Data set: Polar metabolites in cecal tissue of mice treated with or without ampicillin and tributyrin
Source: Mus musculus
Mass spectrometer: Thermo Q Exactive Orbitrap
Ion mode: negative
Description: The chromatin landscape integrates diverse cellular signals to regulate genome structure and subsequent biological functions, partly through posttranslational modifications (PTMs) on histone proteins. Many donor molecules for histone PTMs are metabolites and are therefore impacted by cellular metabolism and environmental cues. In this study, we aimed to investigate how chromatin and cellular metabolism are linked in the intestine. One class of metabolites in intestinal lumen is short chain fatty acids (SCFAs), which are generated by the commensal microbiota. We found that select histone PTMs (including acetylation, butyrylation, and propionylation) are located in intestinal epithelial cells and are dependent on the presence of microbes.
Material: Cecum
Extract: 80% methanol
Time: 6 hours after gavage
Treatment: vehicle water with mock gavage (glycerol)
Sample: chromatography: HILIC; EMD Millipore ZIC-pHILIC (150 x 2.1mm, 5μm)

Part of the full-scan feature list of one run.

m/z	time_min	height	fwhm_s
190.036	11.15	2.8e5	15
263.097	11.15	2.5e5	10
142.999	11.15	1.6e5	19
59.014	11.15	1.4e5	27
74.025	11.15	1.1e5	21
66.010	11.15	8.5e4	8
130.015	11.15	8.3e4	36
114.936	11.15	7.9e4	56
134.028	11.15	7.3e4	13
129.007	11.15	5.3e4	27
201.124	11.15	5.2e4	13
233.087	11.15	4.9e4	10
251.097	11.15	4.7e4	11
141.067	11.15	4.7e4	11
160.062	11.18	1.4e5	17
72.997	11.18	1.3e5	10
88.997	11.18	5.3e4	31
145.052	11.21	1.5e5	10
121.052	11.21	7.8e4	15
122.036	11.21	6.3e4	15
130.041	11.21	5.3e4	13
148.052	11.21	5.3e4	19
107.025	11.21	4.7e4	15
118.041	11.21	4.5e4	11
85.004	11.21	4.5e4	144
360.127	11.24	9.4e4	10
349.100	11.24	4.7e4	19
293.176	11.24	4.7e4	192
163.061	11.28	1.8e5	23
239.067	11.28	8.4e4	17
287.150	11.28	6.3e4	19
239.077	11.28	5.3e4	33
184.073	11.31	1.9e5	17
111.009	11.31	1.9e5	17
226.036	11.31	8.6e4	15
183.030	11.31	8.4e4	15
135.031	11.31	6.5e4	12
124.040	11.31	4.7e4	123
243.124	11.34	6.9e4	19
140.986	11.34	6.7e4	19
126.031	11.37	2.1e5	90
349.002	11.37	8.0e4	12
254.015	11.37	7.2e4	17
350.072	11.37	6.0e4	13
161.046	11.40	3.6e5	40
112.988	11.40	1.2e5	118
225.007	11.40	8.0e4	19
135.031	11.40	5.1e4	6
320.037	11.40	5.0e4	17
217.083	11.44	1.3e5	19
320.062	11.50	2.3e5	15
349.125	11.50	5.9e4	15
144.067	11.50	5.5e4	117
302.052	11.53	2.8e5	15
196.023	11.53	1.5e5	15
134.049	11.53	9.9e4	10
319.078	11.53	4.4e4	15
142.999	11.56	3.6e5	31
129.032	11.56	6.1e4	13
204.124	11.56	5.5e4	15
159.066	11.56	4.6e4	127
338.109	11.56	4.3e4	12
308.099	11.60	1.7e5	12
131.010	11.60	6.1e4	17
59.014	11.63	1.6e5	11
202.072	11.63	1.5e5	15
175.025	11.63	1.3e5	15
139.051	11.63	4.2e4	17
367.105	11.66	5.4e4	13
159.077	11.69	2.4e5	12
187.072	11.69	1.7e5	19
201.113	11.69	9.9e4	21
135.031	11.69	8.5e4	31
142.026	11.69	5.7e4	46
114.989	11.72	1.3e5	23
114.936	11.72	8.3e4	27
117.056	11.72	6.1e4	146
99.045	11.72	4.9e4	21
126.031	11.76	2.7e5	29
130.984	11.76	1.8e5	21
128.960	11.76	1.7e5	56
146.961	11.76	1.2e5	25
72.998	11.76	1.1e5	8
133.051	11.76	1.1e5	15
142.051	11.76	9.2e4	79
88.997	11.76	6.2e4	48
207.994	11.76	5.9e4	23
187.109	11.76	5.5e4	21
104.036	11.76	5.1e4	85
144.030	11.79	1.6e5	13
159.979	11.79	1.6e5	21
226.966	11.79	1.6e5	21
177.040	11.79	1.6e5	15
112.023	11.79	1.5e5	168
126.020	11.79	1.3e5	13
127.015	11.79	1.2e5	75
272.959	11.79	9.2e4	15
139.007	11.79	8.4e4	10
158.040	11.79	7.9e4	21
114.020	11.79	7.5e4	37
172.098	11.79	6.3e4	149
116.929	11.79	6.0e4	68
209.012	11.79	5.2e4	21
288.936	11.79	4.8e4	15
227.067	11.82	3.3e5	146
116.035	11.82	3.0e5	25
206.046	11.82	2.1e5	19
98.025	11.82	1.5e5	91
114.031	11.82	1.4e5	19
254.015	11.82	1.3e5	66
72.998	11.82	1.1e5	8
186.114	11.82	9.6e4	151
188.093	11.82	6.7e4	23
182.013	11.82	6.2e4	12
89.941	11.82	6.0e4	100
110.025	11.82	5.9e4	176
236.005	11.82	5.3e4	25
119.035	11.85	4.3e5	14
195.044	11.85	1.1e5	12
97.005	11.85	1.1e5	21
225.024	11.85	1.1e5	21
114.936	11.85	9.5e4	12
162.056	11.88	3.4e5	21
160.040	11.88	5.4e4	21
165.034	11.92	2.9e5	21
317.018	11.95	7.3e4	14
79.957	11.95	6.1e4	14
192.979	11.95	4.9e4	12
125.991	11.95	4.2e4	14
102.020	11.98	1.8e5	33
142.992	11.98	4.7e4	16
94.981	11.98	4.5e4	21
549.162	11.99	4.2e4	14
106.041	12.01	4.8e5	8
107.036	12.01	1.1e5	6
167.035	12.01	5.8e4	14
245.139	12.01	4.6e4	14
122.976	12.05	2.5e5	56
211.028	12.05	5.2e4	21
171.066	12.05	5.2e4	31
137.987	12.08	4.8e4	25
170.979	12.11	4.7e4	14
294.047	12.11	4.7e4	16
248.054	12.14	1.3e5	16
190.094	12.14	1.1e5	16
135.031	12.14	7.2e4	8
106.041	12.18	4.3e5	8
107.036	12.18	1.1e5	6
170.997	12.18	6.5e4	49
264.028	12.18	6.2e4	18
294.993	12.18	5.7e4	25
102.056	12.21	6.6e4	67
227.077	12.21	5.2e4	23
181.072	12.24	4.7e5	27
152.986	12.24	1.4e5	18
137.036	12.27	4.4e5	19
59.014	12.27	1.1e5	10
119.050	12.27	5.3e4	29
93.046	12.31	6.2e4	18
226.996	12.31	6.0e4	66
272.959	12.31	5.4e4	23
116.935	12.31	4.6e4	127
319.082	12.31	4.5e4	18
329.103	12.34	4.5e5	14
158.046	12.34	4.3e5	16
195.998	12.34	5.5e4	33
273.073	12.37	2.6e5	182
116.035	12.37	1.3e5	12
114.936	12.37	7.9e4	49
419.064	12.37	6.6e4	19
305.070	12.37	6.1e4	18
437.074	12.37	4.4e4	19
455.086	12.38	1.4e5	23
72.998	12.40	9.9e4	29
836.151	12.41	6.8e4	18
132.057	12.44	4.4e4	6
182.046	12.47	3.2e5	16
173.093	12.47	2.6e5	14
128.960	12.47	1.6e5	47
123.902	12.47	1.1e5	133
59.014	12.50	1.5e5	14
171.078	12.50	1.0e5	98
214.083	12.50	4.9e4	14
173.057	12.53	8.7e4	16
72.998	12.53	8.7e4	10
145.051	12.53	5.1e4	25
175.061	12.57	5.5e4	55
168.078	12.57	5.1e4	16
135.031	12.60	5.8e4	14
217.108	12.63	1.8e5	16
197.013	12.66	2.7e5	19
116.035	12.66	1.7e5	27
220.983	12.66	8.6e4	16
302.073	12.66	5.4e4	21
111.009	12.73	1.6e5	12
239.077	12.73	1.2e5	36
290.088	12.73	8.0e4	15
125.024	12.73	4.3e4	115
638.162	12.73	1.6e5	14
514.262	12.80	5.1e4	12
